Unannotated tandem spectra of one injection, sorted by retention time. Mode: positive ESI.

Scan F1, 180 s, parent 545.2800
mz 165.0314 intens 15; mz 183.0385 intens 22; mz 229.0025 intens 34; mz 378.9433 intens 8; mz 379.1178 intens 23; mz 435.1454 intens 12; mz 435.1747 intens 100; mz 545.2752 intens 31

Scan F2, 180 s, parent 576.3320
mz 119.0847 intens 31; mz 129.0573 intens 3; mz 133.0655 intens 7; mz 235.1464 intens 3; mz 243.1008 intens 3; mz 263.1241 intens 9; mz 307.1177 intens 4; mz 397.2037 intens 11; mz 411.1744 intens 4; mz 531.2761 intens 100; mz 576.3303 intens 37

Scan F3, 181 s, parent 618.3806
mz 88.1142 intens 33; mz 119.0900 intens 4; mz 397.1979 intens 7; mz 618.3830 intens 100

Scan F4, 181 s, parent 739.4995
mz 219.1732 intens 6; mz 303.1747 intens 2; mz 521.3329 intens 10; mz 521.3608 intens 4; mz 619.4839 intens 5; mz 679.4208 intens 5; mz 679.4510 intens 1; mz 739.4996 intens 100

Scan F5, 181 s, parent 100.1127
mz 55.0579 intens 100; mz 56.0526 intens 6; mz 59.0513 intens 5; mz 59.0658 intens 9; mz 83.0879 intens 80; mz 100.1148 intens 98

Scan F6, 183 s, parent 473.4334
mz 59.0647 intens 11; mz 88.1117 intens 100; mz 413.2747 intens 73; mz 473.4291 intens 63

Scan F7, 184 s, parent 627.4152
mz 219.1748 intens 100; mz 219.1995 intens 4; mz 461.1889 intens 6; mz 505.1833 intens 18; mz 523.1870 intens 11; mz 523.2518 intens 2; mz 565.1928 intens 9; mz 567.3658 intens 4; mz 627.4189 intens 31

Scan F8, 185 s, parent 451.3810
mz 283.0311 intens 2; mz 315.2343 intens 7; mz 368.1762 intens 7; mz 369.2901 intens 9; mz 370.0513 intens 2; mz 384.0483 intens 7; mz 389.2438 intens 3; mz 389.2670 intens 38; mz 391.2482 intens 9; mz 409.2392 intens 8; mz 416.3651 intens 4; mz 419.3555 intens 2; mz 433.3729 intens 2; mz 434.2548 intens 6; mz 451.3784 intens 100

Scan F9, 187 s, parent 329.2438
mz 98.9844 intens 13; mz 174.9925 intens 5; mz 176.9883 intens 4; mz 250.9962 intens 5; mz 252.9801 intens 1; mz 252.9965 intens 7; mz 311.1540 intens 1; mz 312.1444 intens 4; mz 329.2422 intens 100

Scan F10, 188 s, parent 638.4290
mz 59.0626 intens 13; mz 337.0300 intens 14; mz 419.2443 intens 3; mz 526.1845 intens 5; mz 582.2431 intens 22; mz 582.2700 intens 13; mz 585.4830 intens 5; mz 621.2941 intens 13; mz 621.3211 intens 8; mz 621.3358 intens 9; mz 638.4239 intens 100

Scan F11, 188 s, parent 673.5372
mz 329.2419 intens 100; mz 367.2799 intens 17; mz 389.2622 intens 7; mz 613.4303 intens 4; mz 613.4805 intens 2; mz 613.5018 intens 6; mz 673.5347 intens 49

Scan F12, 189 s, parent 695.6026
mz 350.3080 intens 2; mz 351.3089 intens 100; mz 580.5413 intens 9; mz 635.4584 intens 4; mz 695.5999 intens 25

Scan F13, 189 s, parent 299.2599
mz 57.0765 intens 5; mz 96.9523 intens 44; mz 130.9391 intens 83; mz 187.0012 intens 100; mz 243.0551 intens 13; mz 243.0692 intens 13

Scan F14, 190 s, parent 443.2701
mz 309.2057 intens 37; mz 323.2228 intens 100; mz 383.2411 intens 17

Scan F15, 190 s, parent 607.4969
mz 323.2284 intens 100; mz 341.2303 intens 13; mz 367.2818 intens 4; mz 391.1799 intens 8; mz 435.2540 intens 11; mz 572.4793 intens 5; mz 607.4915 intens 73

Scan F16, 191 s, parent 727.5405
mz 309.2102 intens 15; mz 323.2282 intens 9; mz 383.2477 intens 8; mz 443.2685 intens 16; mz 607.4982 intens 10; mz 667.5178 intens 100; mz 727.5385 intens 8

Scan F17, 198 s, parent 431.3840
mz 88.1169 intens 31; mz 163.1519 intens 18; mz 165.0880 intens 85; mz 181.1649 intens 22; mz 198.1893 intens 35; mz 228.1989 intens 100; mz 386.2672 intens 33

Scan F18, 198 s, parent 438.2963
mz 69.0719 intens 2; mz 112.9988 intens 14; mz 113.0110 intens 2; mz 169.0254 intens 52; mz 273.9881 intens 5; mz 393.2869 intens 8; mz 421.2724 intens 100; mz 421.3755 intens 4; mz 438.2954 intens 40

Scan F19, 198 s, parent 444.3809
mz 59.0612 intens 100; mz 199.0735 intens 50; mz 209.1181 intens 51; mz 235.9698 intens 54; mz 278.0164 intens 29; mz 299.1636 intens 84; mz 309.2116 intens 47; mz 323.2242 intens 79; mz 324.2273 intens 32; mz 367.3198 intens 17; mz 399.2565 intens 35

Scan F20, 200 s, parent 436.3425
mz 71.0903 intens 3; mz 113.1353 intens 6; mz 149.0230 intens 56; mz 167.0324 intens 10; mz 261.1477 intens 3; mz 279.1641 intens 16; mz 376.0065 intens 2; mz 391.2825 intens 70; mz 436.3389 intens 100

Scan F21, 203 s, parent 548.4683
mz 119.0867 intens 31; mz 133.0658 intens 23; mz 251.2113 intens 9; mz 263.1288 intens 11; mz 317.1010 intens 4; mz 367.3518 intens 10; mz 397.2007 intens 11; mz 411.1849 intens 8; mz 531.2769 intens 100; mz 531.3111 intens 6; mz 531.4291 intens 24; mz 531.4565 intens 33; mz 548.4662 intens 18

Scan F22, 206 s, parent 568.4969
mz 173.1335 intens 5; mz 225.1869 intens 34; mz 237.1808 intens 23; mz 279.2281 intens 85; mz 279.2542 intens 6; mz 385.3493 intens 30; mz 497.4296 intens 34; mz 508.2820 intens 34; mz 515.4263 intens 17; mz 515.4449 intens 38; mz 533.4574 intens 100; mz 533.4749 intens 17; mz 550.3504 intens 35; mz 551.4729 intens 80; mz 568.4928 intens 87

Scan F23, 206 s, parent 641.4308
mz 111.0939 intens 5; mz 219.1739 intens 100; mz 582.3842 intens 45; mz 641.4247 intens 24

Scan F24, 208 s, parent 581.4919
mz 59.0636 intens 11; mz 59.0684 intens 4; mz 59.0723 intens 2; mz 71.0868 intens 1; mz 88.1135 intens 3; mz 167.1407 intens 3; mz 413.2711 intens 6; mz 477.3337 intens 4; mz 545.4631 intens 7; mz 545.4918 intens 17; mz 546.4459 intens 2; mz 563.4899 intens 17; mz 581.4910 intens 100

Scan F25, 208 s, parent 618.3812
mz 88.1136 intens 19; mz 559.1658 intens 7; mz 618.3770 intens 100

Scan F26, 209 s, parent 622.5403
mz 119.0884 intens 5; mz 123.1172 intens 5; mz 137.1312 intens 3; mz 161.1318 intens 12; mz 184.0732 intens 100; mz 261.2281 intens 15; mz 263.2269 intens 38; mz 279.2321 intens 66; mz 327.2358 intens 17; mz 340.2640 intens 8; mz 405.3629 intens 21; mz 527.2345 intens 5; mz 541.4671 intens 11; mz 557.2711 intens 5; mz 559.4669 intens 100; mz 559.4945 intens 38; mz 562.3710 intens 24; mz 562.4290 intens 11; mz 569.4682 intens 16; mz 577.4796 intens 48; mz 581.3278 intens 29; mz 587.4988 intens 93

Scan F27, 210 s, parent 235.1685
mz 57.0737 intens 15; mz 77.0461 intens 2; mz 179.0964 intens 11; mz 179.1096 intens 10; mz 218.1073 intens 6; mz 235.1671 intens 100

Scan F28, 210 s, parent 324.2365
mz 112.0772 intens 14; mz 146.0637 intens 23; mz 279.1056 intens 20; mz 324.2346 intens 100

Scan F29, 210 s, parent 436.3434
mz 127.0906 intens 2; mz 149.0230 intens 47; mz 167.0345 intens 6; mz 261.1400 intens 5; mz 279.1546 intens 10; mz 391.2835 intens 36; mz 391.3038 intens 7; mz 436.3390 intens 100

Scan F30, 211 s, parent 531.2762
mz 115.0570 intens 5; mz 119.0838 intens 56; mz 133.0626 intens 23; mz 397.2061 intens 9; mz 531.2683 intens 100

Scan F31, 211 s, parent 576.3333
mz 119.0849 intens 16; mz 133.0622 intens 2; mz 199.1093 intens 5; mz 397.1945 intens 10; mz 531.2699 intens 100; mz 559.4769 intens 5; mz 576.3377 intens 54

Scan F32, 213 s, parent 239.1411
mz 77.0370 intens 2; mz 84.0443 intens 10; mz 98.9781 intens 5; mz 105.0328 intens 14; mz 127.0504 intens 12; mz 160.9977 intens 13; mz 163.0790 intens 3; mz 239.1405 intens 100

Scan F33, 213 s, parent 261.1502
mz 98.9755 intens 100; mz 99.9786 intens 27; mz 139.0065 intens 33; mz 140.0031 intens 19; mz 141.0051 intens 5; mz 144.9248 intens 12; mz 157.0192 intens 11; mz 158.9933 intens 17; mz 159.0309 intens 22; mz 160.0063 intens 55; mz 160.0321 intens 13; mz 180.9737 intens 10; mz 200.1120 intens 15; mz 201.0160 intens 6; mz 220.1078 intens 6

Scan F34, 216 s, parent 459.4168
mz 59.0667 intens 89; mz 69.0461 intens 100

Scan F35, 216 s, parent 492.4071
mz 101.1125 intens 6; mz 102.1285 intens 59; mz 149.0243 intens 7; mz 251.0505 intens 36; mz 251.0905 intens 6; mz 307.1052 intens 28; mz 341.0117 intens 3; mz 363.1721 intens 100; mz 363.1971 intens 5; mz 368.9976 intens 11; mz 369.0235 intens 5; mz 383.0372 intens 13; mz 383.0634 intens 5; mz 397.0743 intens 6; mz 397.0968 intens 6; mz 399.0539 intens 3; mz 411.0958 intens 20; mz 419.2338 intens 70; mz 429.1018 intens 3; mz 433.2678 intens 5; mz 457.1736 intens 12; mz 475.1898 intens 20; mz 475.3006 intens 94; mz 475.3342 intens 5; mz 492.4036 intens 32

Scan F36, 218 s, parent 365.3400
mz 84.0811 intens 16; mz 109.0972 intens 12; mz 109.1075 intens 2; mz 180.0761 intens 15; mz 198.0940 intens 3; mz 219.1185 intens 3; mz 282.1503 intens 26; mz 323.2082 intens 12; mz 365.3381 intens 100

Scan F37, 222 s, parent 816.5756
mz 184.0739 intens 13; mz 186.0888 intens 1; mz 665.2657 intens 1; mz 676.4512 intens 2; mz 780.5312 intens 1; mz 798.5570 intens 18; mz 799.3483 intens 1; mz 816.5760 intens 100

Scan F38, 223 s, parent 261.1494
mz 98.9787 intens 100; mz 140.0036 intens 6; mz 141.0037 intens 38; mz 158.9912 intens 13; mz 159.0357 intens 56; mz 160.0322 intens 57

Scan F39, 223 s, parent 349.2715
mz 98.9834 intens 9; mz 178.0551 intens 5; mz 194.8869 intens 8; mz 296.9240 intens 15; mz 314.9266 intens 14; mz 349.2746 intens 100

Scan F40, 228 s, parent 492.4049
mz 87.0608 intens 2; mz 100.1116 intens 2; mz 101.1098 intens 8; mz 102.1291 intens 100; mz 163.1082 intens 3; mz 183.1402 intens 4; mz 251.0460 intens 22; mz 307.1076 intens 33; mz 312.9520 intens 5; mz 340.9856 intens 3; mz 355.0635 intens 3; mz 363.1708 intens 93; mz 369.0139 intens 16; mz 383.0343 intens 3; mz 388.1115 intens 5; mz 397.0826 intens 3; mz 411.0870 intens 14; mz 419.2351 intens 57; mz 457.1737 intens 12; mz 475.2014 intens 6; mz 475.3029 intens 74; mz 475.3592 intens 3; mz 492.4098 intens 70

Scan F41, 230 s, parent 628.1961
mz 73.0485 intens 3; mz 207.0324 intens 8; mz 223.0632 intens 24; mz 241.0706 intens 4; mz 267.0000 intens 25; mz 281.0526 intens 23; mz 297.0830 intens 7; mz 324.9896 intens 2; mz 341.0182 intens 21; mz 355.0705 intens 100; mz 371.1028 intens 96; mz 389.1131 intens 3; mz 429.0903 intens 15; mz 445.1212 intens 28; mz 593.1584 intens 7; mz 611.1697 intens 6; mz 628.1959 intens 60

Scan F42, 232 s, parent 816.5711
mz 184.0726 intens 15; mz 185.0747 intens 1; mz 715.5027 intens 1; mz 716.4848 intens 2; mz 780.5599 intens 1; mz 798.5695 intens 14; mz 816.5722 intens 100

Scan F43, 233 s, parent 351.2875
mz 85.0397 intens 7; mz 127.0815 intens 1; mz 186.9991 intens 4; mz 268.1254 intens 9; mz 272.9575 intens 1; mz 298.9232 intens 3; mz 351.2846 intens 100

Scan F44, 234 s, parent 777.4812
mz 179.1036 intens 8; mz 184.0702 intens 6; mz 185.0818 intens 7; mz 203.1342 intens 9; mz 217.1576 intens 7; mz 219.1744 intens 41; mz 346.1769 intens 2; mz 468.2069 intens 14; mz 524.2860 intens 17; mz 616.1710 intens 15; mz 616.1918 intens 13; mz 617.1789 intens 5; mz 673.3777 intens 13; mz 686.3961 intens 3; mz 715.3922 intens 14; mz 717.3613 intens 14; mz 717.3974 intens 37; mz 759.5198 intens 10; mz 759.5606 intens 31; mz 777.4721 intens 100

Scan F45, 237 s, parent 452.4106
mz 59.0643 intens 3; mz 59.0704 intens 2; mz 60.0676 intens 3; mz 155.1423 intens 4; mz 156.1397 intens 4; mz 174.1430 intens 2; mz 239.1492 intens 8; mz 241.1952 intens 6; mz 291.2355 intens 6; mz 309.1136 intens 3; mz 319.2704 intens 6; mz 333.2805 intens 13; mz 399.3667 intens 7; mz 407.2320 intens 4; mz 417.3720 intens 100; mz 434.3287 intens 6; mz 435.3500 intens 6; mz 435.3777 intens 53; mz 435.4042 intens 13; mz 452.4087 intens 11

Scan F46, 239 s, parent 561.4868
mz 151.1487 intens 100; mz 293.2330 intens 93

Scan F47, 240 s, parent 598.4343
mz 320.1887 intens 2; mz 405.3701 intens 100; mz 429.3821 intens 7; mz 471.3869 intens 3; mz 527.3861 intens 2; mz 527.4675 intens 5; mz 545.3828 intens 21; mz 563.4985 intens 8; mz 581.3925 intens 6; mz 581.4285 intens 7; mz 581.5049 intens 2; mz 581.5381 intens 2; mz 598.4293 intens 54

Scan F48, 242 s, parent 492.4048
mz 100.1113 intens 2; mz 102.1288 intens 100; mz 149.0257 intens 4; mz 167.0359 intens 2; mz 251.0494 intens 11; mz 307.1082 intens 5; mz 363.1707 intens 35; mz 369.0112 intens 6; mz 409.1797 intens 3; mz 411.1076 intens 5; mz 419.2310 intens 15; mz 475.3008 intens 28; mz 492.3996 intens 67

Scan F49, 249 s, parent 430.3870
mz 59.0639 intens 5; mz 60.0739 intens 1; mz 88.1149 intens 5; mz 156.1330 intens 2; mz 174.1477 intens 11; mz 297.2813 intens 26; mz 430.3889 intens 100

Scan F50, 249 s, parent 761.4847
mz 179.1088 intens 7; mz 219.1752 intens 100; mz 701.3942 intens 12; mz 701.4188 intens 4; mz 744.4656 intens 2; mz 744.4836 intens 11; mz 761.4881 intens 74

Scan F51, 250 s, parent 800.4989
mz 149.0249 intens 4; mz 184.0757 intens 37; mz 617.1839 intens 12; mz 782.5401 intens 28; mz 782.5772 intens 52; mz 800.5004 intens 100

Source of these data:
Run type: pooled QC
Method: positive ion mode
Title: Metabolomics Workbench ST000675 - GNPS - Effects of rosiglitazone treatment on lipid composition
